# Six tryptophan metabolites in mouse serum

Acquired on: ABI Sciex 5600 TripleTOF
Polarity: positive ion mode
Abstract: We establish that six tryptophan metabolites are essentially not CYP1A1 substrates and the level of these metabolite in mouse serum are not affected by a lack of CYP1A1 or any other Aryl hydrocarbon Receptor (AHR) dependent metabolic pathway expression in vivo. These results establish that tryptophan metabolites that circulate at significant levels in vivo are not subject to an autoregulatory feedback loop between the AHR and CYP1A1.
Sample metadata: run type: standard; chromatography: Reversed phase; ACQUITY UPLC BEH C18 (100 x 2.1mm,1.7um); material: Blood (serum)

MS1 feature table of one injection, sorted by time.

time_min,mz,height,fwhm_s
17.22,809.0211,1.7e3,10
17.22,844.5315,1.6e3,41
17.22,828.5546,1.6e3,31
17.22,862.5156,1.2e3,34
17.27,842.4006,4.2e3,104
17.27,817.5701,2.3e3,26
17.27,397.3322,2.1e3,52
17.27,479.3336,1.9e3,70
17.27,748.6107,1.9e3,49
17.27,826.6014,1.5e3,18
17.31,785.6493,4.7e3,78
17.31,818.5864,4.7e3,91
17.31,868.7012,1.9e3,44
17.31,821.0749,1.8e3,54
17.31,865.5214,1.7e3,31
17.31,863.5184,1.7e3,44
17.31,874.5821,1.5e3,18
17.35,784.0869,3.2e3,54
17.35,777.5587,1.7e3,36
17.35,816.5758,1.7e3,16
17.35,791.6127,1.5e3,44
17.40,768.5847,2.1e4,158
17.40,784.0974,4.1e3,31
17.40,792.7043,2.3e3,39
17.40,788.5397,1.7e3,21
17.40,786.0938,1.4e3,23
17.40,406.3345,1.2e3,13
17.44,822.5910,2.1e3,34
17.44,802.5892,2.1e3,44
17.44,801.0460,2.0e3,26
17.44,800.6075,1.8e3,16
17.44,309.1284,1.4e3,26
17.48,812.6661,6.9e3,179
17.48,434.2668,2.8e3,18
17.48,743.5818,2.5e3,18
17.48,882.4891,1.6e3,23
17.48,425.2734,1.4e3,18
17.48,840.5646,1.2e3,21
17.53,806.5644,1.0e4,137
17.53,815.5598,2.8e3,41
17.53,818.8541,2.6e3,41
17.53,804.5598,2.5e3,18
17.53,867.6443,2.2e3,34
17.53,820.0636,1.7e3,18
17.57,784.5824,1.3e5,155
17.57,860.6153,2.7e3,23
17.57,827.0590,2.4e3,28
17.57,841.5570,1.7e3,18
17.61,761.5862,6.4e5,67
17.61,772.5829,2.9e4,192
17.61,818.5981,3.8e3,21
17.61,339.1804,3.1e3,60
17.61,758.1598,2.8e3,28
17.61,769.5523,2.6e3,23
17.61,908.5087,1.6e3,28
17.66,782.5642,2.6e4,223
17.66,761.6511,3.4e3,21
17.66,759.5704,2.8e3,23
17.66,799.5983,2.6e3,28
17.66,791.5699,1.8e3,18
17.66,798.0961,1.8e3,16
17.66,424.7738,1.8e3,47
17.66,790.5679,1.7e3,21
17.66,785.6708,1.5e3,21
17.66,888.5323,1.3e3,36
17.70,795.5676,3.7e3,13
17.70,766.5328,1.9e3,13
17.70,874.5698,1.8e3,28
17.70,400.2702,1.5e3,31
17.74,811.6633,1.3e4,171
17.74,790.6139,3.4e3,31
17.74,816.5834,3.2e3,8
17.74,806.0721,2.0e3,39
17.74,758.1858,1.6e3,34
17.79,778.5719,3.7e3,114
17.79,771.6054,3.5e3,49
17.79,843.4566,2.7e3,57
17.79,857.5840,2.6e3,10
17.79,838.5641,1.7e3,31
17.79,805.0660,1.6e3,16
17.83,774.5940,7.6e3,223
17.83,819.5962,2.3e3,44
17.83,397.3304,1.8e3,60
17.83,861.6121,1.5e3,18
17.83,804.0494,1.4e3,13
17.83,920.2129,1.3e3,13
17.87,796.5834,1.6e4,158
17.87,795.6057,6.9e3,101
17.87,433.7638,2.0e3,153
17.87,826.5798,1.9e3,23
17.87,867.6536,1.9e3,60
17.92,770.5982,5.5e3,163
17.92,894.9935,3.9e3,75
17.92,784.1197,2.8e3,18
17.92,804.5701,2.4e3,34
17.92,839.6316,2.3e3,26
17.92,858.5911,2.1e3,18
17.92,809.0182,1.6e3,8
17.92,800.6036,1.6e3,36
17.92,862.5052,1.3e3,23
17.96,784.0772,2.4e3,16
17.96,801.5855,1.7e3,31
17.96,184.0717,1.2e3,23
18.00,797.5862,7.9e3,158
18.00,745.5525,3.0e3,44
18.00,797.0806,2.5e3,21
18.00,637.3018,2.5e3,13
18.00,805.5669,2.2e3,16
18.00,759.6416,1.7e3,34
18.00,787.6823,1.5e3,23
18.00,721.5885,1.5e3,23
18.00,786.0939,1.3e3,18
18.04,822.5990,2.9e3,21
18.04,813.5515,2.1e3,96
18.04,759.1711,1.8e3,10
18.04,752.5536,1.7e3,39
18.04,791.5693,1.6e3,26
18.09,838.6221,3.3e3,67
18.09,775.6064,3.1e3,31
18.09,833.6478,2.3e3,18
18.09,786.6885,2.0e3,36
18.13,795.5709,3.6e3,10
18.13,828.0644,2.6e3,16
18.13,819.5656,1.7e3,18
18.13,803.5592,1.6e3,26
18.13,793.7076,1.5e3,18
18.13,842.9701,1.4e3,10
18.13,319.1606,1.3e3,62
18.13,793.0622,1.2e3,18
18.17,815.5599,2.2e3,65
18.17,822.6310,2.1e3,34
18.17,627.5294,1.9e3,16
18.17,792.5818,1.9e3,41
18.17,760.6778,1.5e3,36
18.17,443.3291,1.5e3,28
18.17,766.5547,1.3e3,18
18.17,818.0702,1.3e3,18
18.22,795.7414,5.0e3,21
18.22,808.0372,3.0e3,13
18.22,760.6568,2.7e3,21
18.22,888.5166,2.1e3,18
18.22,825.5596,2.0e3,16
18.22,748.5990,2.0e3,23
18.22,824.6101,1.5e3,44
18.22,798.6358,1.4e3,10
18.22,849.6111,1.3e3,67
18.22,341.1811,1.3e3,23
18.22,434.7603,1.2e3,70
18.26,792.7127,2.5e3,10
18.26,746.5560,1.4e3,26
18.26,767.5430,1.2e3,13
18.30,813.6703,2.7e3,34
18.30,844.5248,1.4e3,39
18.30,496.4188,1.4e3,13
18.30,892.8695,1.2e3,36
18.30,420.2649,1.2e3,52
18.30,908.4944,1.2e3,21
18.35,794.6022,1.3e4,189
18.35,397.1852,2.2e3,18
18.35,801.5431,2.1e3,21
18.35,790.5491,1.3e3,13
18.39,784.0934,4.8e3,16
18.39,790.6071,4.5e3,104
18.39,821.6274,3.2e3,36
18.39,809.0285,1.9e3,21
18.39,831.5545,1.7e3,28
18.39,783.0692,1.6e3,18
18.39,810.0878,1.5e3,18
18.39,921.2592,1.2e3,18
18.43,744.5506,5.2e3,62
18.43,810.0968,2.8e3,28
18.43,798.0874,2.7e3,10
18.43,821.5878,2.6e3,36
18.43,871.8682,1.3e3,18
18.48,776.5571,4.0e3,44
18.48,908.5092,2.5e3,16
18.48,819.8590,2.2e3,23
18.48,794.5563,2.0e3,26
18.48,796.7524,1.5e3,26
18.48,816.0529,1.5e3,41
18.48,408.7565,1.2e3,57
18.52,787.7546,2.6e3,21
18.52,786.0969,2.2e3,18
18.52,457.3494,2.1e3,34
18.52,501.3742,1.9e3,34
18.52,819.5794,1.8e3,23
18.56,827.5590,2.1e3,28
18.56,758.1820,1.6e3,21
18.56,842.6007,1.2e3,31
18.61,745.5620,3.2e3,16
18.61,796.0756,2.8e3,39
18.61,848.5599,2.7e3,21
18.61,799.5782,2.4e3,18
18.61,808.0740,2.3e3,31
18.61,839.0593,2.2e3,44
18.61,802.5934,2.1e3,31
18.61,766.5384,1.7e3,44
18.65,833.5839,8.6e3,166
18.65,779.5735,2.7e3,28
18.65,720.5953,2.3e3,34
18.65,577.5143,2.3e3,26
18.65,827.0700,1.8e3,13
18.65,865.5149,1.7e3,16
18.65,339.1849,1.5e3,23
18.69,792.5532,4.6e3,31
18.69,803.0517,2.3e3,18
18.74,507.3624,3.3e3,23
18.74,750.5396,2.5e3,36
18.74,827.0556,2.3e3,26
18.74,768.5509,2.1e3,18
18.74,828.5588,2.0e3,21
18.74,821.6155,2.0e3,31
18.74,823.6045,1.8e3,23
18.74,848.5503,1.3e3,26
18.78,785.0948,4.1e3,36
18.78,809.0834,3.4e3,36
18.78,758.1608,3.2e3,16
18.78,816.5801,2.0e3,36
18.78,805.5667,2.0e3,26
18.78,767.5338,1.8e3,23
18.78,920.2038,1.3e3,31
18.82,786.6869,9.2e3,16
18.82,851.5643,2.4e3,18
18.82,759.6312,1.9e3,28
18.82,827.5895,1.7e3,21
18.82,805.5830,1.6e3,21
18.82,830.0716,1.5e3,21
18.82,888.5149,1.5e3,18
18.82,815.0735,1.3e3,16
18.86,857.5822,3.8e3,31
18.86,785.0736,3.5e3,13
18.86,784.1199,2.8e3,18
18.86,819.5965,2.7e3,31
18.86,771.5970,2.2e3,18
18.86,820.5793,2.1e3,8
18.86,860.6101,2.1e3,23
18.86,815.0547,2.1e3,44
18.86,833.0895,2.0e3,26
18.86,397.8331,1.5e3,23
18.91,744.5593,6.5e3,28
18.91,785.6513,5.1e3,62
18.91,798.5916,4.7e3,62
18.91,801.5584,3.5e3,13
18.91,775.5972,3.3e3,44
18.91,792.5804,2.6e3,13
18.91,798.0876,2.3e3,18
18.91,908.4984,2.2e3,26
18.91,721.5876,1.6e3,18
18.91,421.2604,1.6e3,23
18.91,420.7574,1.6e3,18
18.91,877.5778,1.4e3,13
18.95,826.5886,3.2e3,21
18.95,814.6057,3.1e3,23
18.95,769.5529,2.5e3,16
18.95,816.5872,1.9e3,18
18.95,871.8681,1.8e3,18
18.95,802.0684,1.2e3,23
18.99,818.5884,5.5e3,47
18.99,413.2772,3.3e3,47
18.99,826.5599,3.2e3,28
18.99,839.5539,2.6e3,18
18.99,842.4009,2.6e3,18
18.99,894.9914,2.6e3,21
18.99,799.6077,2.2e3,23
18.99,796.0626,2.2e3,21
18.99,424.7738,1.8e3,28
18.99,425.2734,1.8e3,34
18.99,397.3358,1.5e3,23
19.04,758.5677,4.2e3,13
19.04,838.6091,3.6e3,18
19.04,627.5362,1.8e3,21
19.04,824.5508,1.7e3,10
19.04,862.6327,1.4e3,16
19.04,816.8245,1.4e3,26
19.04,791.5513,1.3e3,23
19.08,896.0481,3.2e3,18
19.08,810.0928,2.3e3,36
19.08,796.6190,2.1e3,8
19.08,420.7632,1.7e3,60
19.08,793.0648,1.5e3,31
19.08,507.3661,1.4e3,16
19.08,603.5326,1.4e3,18
19.08,848.6114,1.3e3,16
19.08,889.5320,1.3e3,36
19.12,768.5523,4.6e3,13
19.12,808.0693,2.3e3,13
19.12,399.7694,2.3e3,28
19.12,876.5725,2.2e3,28
19.12,810.0829,1.8e3,26
19.17,412.7759,4.9e3,44
19.17,424.7784,2.8e3,41
19.17,793.5617,2.6e3,10
19.17,909.5080,2.4e3,10
19.17,795.6130,2.1e3,8
19.17,817.5714,2.0e3,13
19.17,784.1058,1.7e3,13
19.21,790.6159,1.7e3,10
19.56,241.8831,2.1e3,26
19.73,494.8100,1.2e3,21
